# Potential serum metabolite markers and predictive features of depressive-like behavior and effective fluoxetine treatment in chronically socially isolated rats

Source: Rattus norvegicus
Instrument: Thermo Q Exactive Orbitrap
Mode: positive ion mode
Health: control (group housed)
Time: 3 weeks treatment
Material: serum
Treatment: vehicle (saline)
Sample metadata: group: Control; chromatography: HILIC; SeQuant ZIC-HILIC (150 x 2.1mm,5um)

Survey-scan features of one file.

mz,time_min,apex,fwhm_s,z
352.3198,19.26,3.8e4,116,-
123.0912,19.26,3.2e4,36,-
168.0765,19.26,2.9e4,182,-
174.1597,19.26,2.8e4,20,-
270.9768,19.26,2.7e4,139,-
132.9869,19.31,2.3e4,92,-
112.0867,19.42,7.4e5,23,-
132.1017,19.48,7.9e5,13,-
141.1131,19.59,2.6e5,13,-
113.0837,19.59,1.6e5,10,-
131.1289,19.59,4.6e4,13,-
132.1016,19.64,9.6e5,40,-
90.0912,19.64,7.3e5,369,-
60.0446,19.64,2.8e5,33,-
75.0997,19.64,1.0e5,819,-
80.9478,19.64,7.6e4,106,-
126.0911,19.64,4.0e4,208,-
238.0822,19.64,2.6e4,86,-
161.1280,19.64,2.6e4,16,-
165.1118,19.64,2.2e4,172,-
163.1155,19.64,2.2e4,20,-
376.3197,19.64,2.2e4,169,-
118.0860,19.70,1.4e6,56,-
64.0159,19.70,7.2e5,30,-
113.0837,19.70,7.1e5,13,-
136.0866,19.70,3.3e5,17,-
215.0347,19.70,2.7e5,20,-
104.0704,19.70,2.7e5,92,1
285.0874,19.70,2.2e5,17,1
134.0685,19.70,1.1e5,17,-
217.0329,19.70,9.5e4,20,-
96.0572,19.70,4.5e4,27,-
174.0081,19.70,3.7e4,17,-
238.1149,19.70,3.0e4,426,-
82.0524,19.70,3.0e4,83,-
140.1067,19.70,2.6e4,254,-
163.1325,19.70,2.1e4,139,-
132.0805,19.70,2.1e4,241,-
188.1753,19.75,1.3e6,17,1
112.0821,19.75,3.2e5,13,-
112.0899,19.75,2.9e5,17,-
112.0931,19.75,7.9e4,13,-
68.0495,19.75,6.5e4,17,-
112.0757,19.75,5.8e4,33,-
112.0992,19.75,4.7e4,17,-
146.1649,19.81,1.3e6,50,-
84.0806,19.81,1.1e6,73,-
144.9818,19.81,6.0e5,13,-
102.0548,19.81,3.1e5,43,-
128.1067,19.81,1.1e5,712,-
160.1805,19.81,5.5e4,207,-
103.0864,19.81,4.1e4,228,-
77.0700,19.81,3.7e4,409,-
236.1637,19.81,2.6e4,343,-
134.0597,19.81,2.5e4,172,-
133.0630,19.81,2.2e4,73,-
115.0539,19.81,2.2e4,102,-
125.9857,19.86,3.9e5,13,-
60.0558,19.86,2.9e5,27,-
122.5468,19.92,2.1e5,13,-
167.0039,19.92,3.6e4,43,-
159.1489,19.97,2.0e5,17,-
207.9889,20.03,4.0e4,46,-
123.0487,20.03,3.2e4,43,-
139.0176,20.09,1.6e6,36,1
125.9857,20.09,7.4e5,33,1
102.0337,20.09,3.7e5,30,-
222.0545,20.09,2.7e5,40,1
180.0440,20.09,2.3e5,36,1
171.0053,20.09,2.2e5,36,-
140.0013,20.09,2.0e5,40,-
97.9911,20.09,1.9e5,33,-
296.9698,20.09,1.7e5,30,-
193.9733,20.09,1.6e5,40,-
213.0178,20.09,1.0e5,40,-
185.0232,20.09,9.4e4,36,-
84.9592,20.09,6.1e4,36,-
168.0098,20.09,5.5e4,33,-
143.9965,20.09,5.3e4,33,-
340.9960,20.09,5.1e4,33,-
227.0445,20.09,4.6e4,46,-
225.0289,20.09,4.4e4,59,-
310.9853,20.09,4.3e4,26,-
312.9420,20.09,3.8e4,40,-
81.5201,20.09,3.5e4,30,-
143.0105,20.09,3.2e4,33,-
370.9563,20.09,2.9e4,33,-
323.9305,20.09,2.6e4,26,-
154.0046,20.09,2.4e4,49,-
269.9590,20.09,2.2e4,26,-
98.9747,20.09,2.1e4,43,-
186.0182,20.14,2.2e5,40,-
227.0334,20.14,1.9e5,36,-
174.1598,20.14,1.2e5,26,-
186.0070,20.14,9.4e4,33,-
167.0198,20.14,7.5e4,30,-
255.9432,20.14,7.2e4,30,-
167.0068,20.14,6.8e4,36,-
299.9696,20.14,6.2e4,36,-
212.0318,20.14,4.9e4,43,-
200.0225,20.14,4.1e4,36,-
241.0489,20.14,3.9e4,33,-
184.0026,20.14,2.9e4,63,-
326.9301,20.14,2.8e4,33,-
181.0390,20.14,2.6e4,40,-
111.0390,20.14,2.5e4,36,-
102.5353,20.14,2.5e4,33,-
199.0386,20.14,2.2e4,26,-
175.0023,20.14,2.1e4,30,-
158.0121,20.14,2.1e4,26,-
142.0972,20.20,4.1e4,13,-
105.0423,20.25,7.9e5,26,-
169.0085,20.25,6.0e4,36,-
100.0720,20.25,3.3e4,182,-
220.9341,20.30,5.6e4,79,-
200.0338,20.30,3.8e4,50,-
144.9819,20.36,6.4e5,30,-
189.0729,20.36,7.0e4,82,-
167.0448,20.36,6.1e4,16,-
249.1049,20.36,4.8e4,69,-
138.0547,20.36,4.4e4,445,-
206.0727,20.36,2.7e4,575,-
83.0716,20.36,2.5e4,30,-
165.1019,20.36,2.3e4,95,-
238.0820,20.42,2.4e4,26,-
288.9210,20.42,2.4e4,56,-
64.0159,20.47,8.1e5,36,-
100.0724,20.47,3.5e4,76,-
264.9600,20.47,2.7e4,102,-
136.0480,20.47,2.7e4,49,-
119.0602,20.52,2.1e4,270,-
60.0446,20.64,2.6e5,125,-
90.9765,20.64,2.2e5,40,-
69.0447,20.64,1.2e5,805,-
240.1055,20.64,9.5e4,287,-
394.2996,20.64,2.7e4,99,-
167.9982,20.64,2.5e4,56,-
118.0860,20.69,1.3e6,30,-
146.1649,20.69,9.1e5,26,-
132.1017,20.69,7.4e5,20,-
144.9819,20.69,6.7e5,20,-
90.0548,20.69,6.3e5,69,-
60.0558,20.69,3.0e5,95,-
102.0548,20.69,3.0e5,115,-
173.0781,20.69,2.9e5,545,-
141.1132,20.69,2.6e5,20,-
151.0962,20.69,2.3e5,565,-
274.1391,20.69,1.1e5,26,-
413.2650,20.69,4.6e4,79,-
180.0652,20.69,3.9e4,439,-
152.0258,20.69,3.3e4,459,-
137.0706,20.69,2.9e4,508,-
117.1020,20.69,2.3e4,135,-
332.9471,20.69,2.2e4,128,-
172.0576,20.69,2.1e4,151,-
83.0406,20.91,2.7e4,33,-
64.0159,20.96,8.2e5,56,-
84.0572,20.96,4.2e5,56,-
238.0888,20.96,7.0e4,122,-
83.0515,20.96,6.4e4,20,-
222.0675,20.96,5.9e4,684,-
236.0831,20.96,4.7e4,449,-
256.1748,20.96,2.8e4,323,-
224.0648,20.96,2.1e4,320,-
88.0755,21.02,1.1e6,495,-
146.1649,21.02,8.6e5,72,-
105.0421,21.02,7.6e5,13,-
132.1017,21.02,7.1e5,20,-
139.0176,21.02,3.3e5,36,-
195.1224,21.02,3.2e5,849,-
141.1132,21.02,2.8e5,30,-
209.0537,21.02,2.2e5,914,-
61.0286,21.02,2.0e5,72,-
393.2966,21.02,9.9e4,92,-
218.1607,21.02,5.0e4,16,-
238.0820,21.02,2.5e4,72,-
269.2103,21.02,2.4e4,46,-
118.0860,21.07,1.3e6,95,-
114.0660,21.07,6.8e5,148,-
130.1587,21.07,5.5e5,16,-
114.0911,21.07,3.0e5,205,-
226.9509,21.07,9.7e4,188,-
265.1748,21.07,3.7e4,26,-
388.3410,21.07,3.5e4,369,-
156.0418,21.07,2.9e4,119,-
165.0463,21.07,2.6e4,412,-
134.0809,21.07,2.1e4,161,-
144.9819,21.13,6.9e5,39,-
168.0385,21.13,1.6e5,924,1
251.1850,21.13,4.7e4,273,-
189.0462,21.13,4.5e4,122,-
216.9223,21.13,3.3e4,115,-
172.1328,21.13,2.5e4,293,-
116.0799,21.13,2.4e4,336,-
83.0409,21.13,2.4e4,26,-
874.4459,21.18,2.3e4,26,-
72.0807,21.35,1.7e6,10,1
168.0652,21.35,3.1e4,142,-
135.0025,21.40,1.1e5,135,-
355.1536,21.46,6.8e4,30,-
130.1588,21.51,4.0e5,16,-
134.0710,21.62,2.4e4,148,-
84.0806,21.68,9.5e5,337,-
132.1017,21.68,6.7e5,26,-
141.1132,21.68,2.9e5,33,-
114.0911,21.68,2.9e5,145,-
61.0286,21.68,2.2e5,53,-
96.0442,21.68,1.6e5,565,-
97.0394,21.68,7.8e4,587,-
171.1376,21.68,5.8e4,459,-
82.9448,21.68,2.4e4,155,-
187.1260,21.68,2.2e4,316,-
70.0651,21.73,1.3e5,354,-
140.0679,21.73,6.4e4,267,-
83.0680,21.73,6.0e4,20,-
83.0399,21.73,3.2e4,39,-
132.1016,21.84,6.1e5,23,-
107.9666,21.84,5.5e4,102,-
238.0821,21.84,2.8e4,63,-
100.0788,22.06,3.0e4,33,-
174.1346,22.11,2.6e5,20,-
84.0572,22.28,4.1e5,30,-
141.1131,22.28,2.7e5,30,-
98.9606,22.28,4.0e4,23,-
185.0071,22.28,3.8e4,26,-
143.9581,22.28,3.4e4,26,-
158.1537,22.28,3.3e4,326,-
202.1222,22.28,2.4e4,482,-
139.9876,22.33,1.4e6,23,1
184.9852,22.33,9.8e5,23,1
199.0008,22.33,8.8e5,23,1
181.0140,22.33,8.1e5,26,1
64.0159,22.33,7.9e5,26,-
226.0115,22.33,4.9e5,23,1
320.2170,22.33,3.0e5,20,1
60.0446,22.33,2.9e5,254,-
102.0547,22.33,2.8e5,20,1
61.0285,22.33,2.0e5,16,-
182.0218,22.33,9.6e4,26,-
131.5333,22.33,7.1e4,26,-
140.9953,22.33,6.5e4,20,-
143.9806,22.33,6.5e4,26,-
89.0789,22.33,5.8e4,628,-
188.9782,22.33,5.0e4,30,-
184.0173,22.33,4.4e4,20,-
100.0722,22.33,4.2e4,92,-
215.9830,22.33,3.8e4,26,-
202.9937,22.33,3.8e4,33,-
156.9904,22.33,3.7e4,23,-
157.9738,22.33,3.7e4,20,-
132.5309,22.33,3.4e4,20,-
166.9986,22.33,2.9e4,16,-
142.9909,22.33,2.8e4,16,-
255.9719,22.33,2.7e4,16,-
230.0047,22.33,2.6e4,16,-
163.1325,22.33,2.4e4,82,-
122.0598,22.33,2.3e4,518,-
111.0200,22.39,5.0e4,23,-
212.1487,22.50,8.1e4,604,-
118.0860,22.55,1.2e6,63,-
123.0550,22.55,7.2e5,234,-
130.1588,22.55,5.1e5,53,-
125.0150,22.55,4.6e5,198,-
130.0860,22.55,3.3e5,115,-
141.1131,22.55,2.6e5,59,-
83.0521,22.55,5.4e4,30,-
81.0471,22.55,2.5e4,59,-
174.0814,22.55,2.4e4,40,-
105.0422,22.61,7.2e5,23,-
84.0572,22.61,3.8e5,23,-
134.0597,22.61,2.4e4,283,-
251.1592,22.66,8.7e4,33,-
124.0584,22.72,5.9e4,581,-
185.9830,22.72,5.8e4,23,-
199.9986,22.72,4.7e4,16,-
140.9854,22.72,4.3e4,20,-
144.9818,22.77,1.0e6,72,-
83.0808,22.77,3.6e4,79,-
110.0197,22.83,4.5e5,13,-
61.0285,22.83,2.0e5,33,-
182.9752,22.83,3.8e4,20,-
402.9010,22.83,3.5e4,36,-
215.9794,22.83,3.2e4,40,-
243.0169,22.83,2.9e4,36,-
215.1248,22.83,2.8e4,181,-
194.0371,22.83,2.7e4,36,-
138.9950,22.88,1.3e6,26,1
180.9894,22.88,4.8e5,33,1
141.9579,22.88,3.6e5,33,-
153.0106,22.88,3.4e5,33,1
155.9735,22.88,3.0e5,30,-
169.9769,22.88,2.8e5,33,-
195.0051,22.88,2.4e5,30,1
157.0056,22.88,2.3e5,30,-
152.9945,22.88,1.9e5,33,-
201.9905,22.88,1.8e5,40,-
128.9505,22.88,1.7e5,33,-
113.9632,22.88,1.6e5,33,-
328.9144,22.88,1.6e5,26,1
111.9842,22.88,1.1e5,30,-
209.9455,22.88,1.1e5,40,-
213.9824,22.88,9.5e4,43,-
183.9851,22.88,8.8e4,33,-
136.9997,22.88,7.5e4,33,-
342.9300,22.88,7.1e4,23,-
97.9681,22.88,6.9e4,33,-
216.0061,22.88,6.7e4,40,-
172.9559,22.88,6.2e4,36,-
331.9141,22.88,5.2e4,26,-
129.9583,22.88,4.7e4,30,-
239.0967,22.88,4.6e4,224,-
312.9421,22.88,3.6e4,33,-
287.8879,22.88,3.4e4,23,-
226.1643,22.88,2.9e4,168,-
139.9955,22.88,2.7e4,26,-
199.9748,22.88,2.6e4,43,-
223.9611,22.88,2.6e4,40,-
301.9033,22.88,2.3e4,20,-
110.5216,22.94,4.5e4,30,-
372.9403,22.94,2.9e4,30,-
238.0819,22.94,2.2e4,33,-
110.0199,22.99,5.0e5,16,-
179.0137,22.99,5.6e4,33,-
183.9816,22.99,3.2e4,36,-
109.0222,22.99,3.1e4,23,-
89.5064,22.99,3.0e4,30,-
141.9535,22.99,2.9e4,30,-
318.8857,22.99,2.9e4,26,-
130.5331,22.99,2.9e4,33,-
224.0111,23.05,9.9e5,33,1
196.0164,23.05,6.4e5,33,1
74.0599,23.05,4.4e5,16,-
180.0215,23.05,4.1e5,33,-
60.0558,23.05,3.1e5,204,-
128.0703,23.05,2.4e5,232,-
137.9871,23.05,1.9e5,30,-
238.0267,23.05,1.2e5,33,-
222.0158,23.05,5.4e4,33,-
155.9902,23.05,4.8e4,33,-
194.0211,23.05,4.7e4,40,-
182.9942,23.05,4.5e4,20,-
83.0399,23.05,4.2e4,46,-
198.0321,23.05,4.2e4,23,-
178.0261,23.05,2.8e4,36,-
145.0969,23.05,2.6e4,227,-
155.9690,23.05,2.4e4,23,-
151.0153,23.05,2.2e4,26,-
304.1744,23.05,2.2e4,135,-
250.9718,23.05,2.2e4,26,-
153.9783,23.05,2.1e4,23,-
197.0109,23.10,2.9e4,23,-
102.0547,23.16,2.8e5,53,-
61.0286,23.21,2.0e5,99,-
124.0391,23.21,2.0e5,545,-
75.0916,23.21,1.8e5,26,-
240.1055,23.21,8.7e4,373,-
189.0729,23.21,6.9e4,148,-
149.0230,23.21,2.2e4,310,-
232.9882,23.21,2.1e4,56,-
83.0654,23.27,7.3e4,26,-
74.0963,23.38,1.7e6,33,-
114.0660,23.38,5.0e5,20,-
90.0548,23.38,4.5e5,26,-
234.9271,23.38,2.2e4,122,-
90.0912,23.43,6.3e5,198,-
130.1588,23.43,5.0e5,33,-
232.1116,23.43,5.6e4,532,-
174.0814,23.43,2.1e4,115,-
74.0599,23.49,4.3e5,199,-
391.2832,23.49,6.1e4,465,1
102.0548,23.54,2.7e5,33,-
72.0807,23.54,2.3e5,135,-
371.3144,23.54,6.5e4,532,-
135.0025,23.60,1.0e5,225,-
413.2649,23.60,5.4e4,201,-
100.0788,23.60,3.0e4,109,-
123.0913,23.60,2.2e4,138,-
238.0822,23.71,2.4e4,215,-
74.0964,23.76,1.7e6,27,-
118.0860,23.76,1.2e6,59,-
132.1017,23.76,6.1e5,20,-
130.1588,23.76,5.4e5,40,-
114.0660,23.76,5.1e5,13,-
90.0548,23.76,5.0e5,30,-
114.0912,23.76,2.9e5,30,-
168.1227,23.76,1.4e5,568,-
89.0707,23.76,6.5e4,551,-
228.2317,23.76,4.7e4,587,-
144.0805,23.76,2.4e4,99,-
224.0648,23.76,2.3e4,245,-
166.1224,23.76,2.1e4,102,-
240.1006,23.82,3.7e4,27,-
100.0723,23.87,4.7e4,125,-
270.9769,23.87,2.8e4,96,-
202.1070,23.87,2.1e4,139,-
83.0804,24.04,4.0e4,46,-
90.0548,24.09,4.6e5,13,-
250.1769,24.09,4.7e4,418,-
132.1016,24.15,5.6e5,17,-
257.3026,24.15,2.1e4,288,-
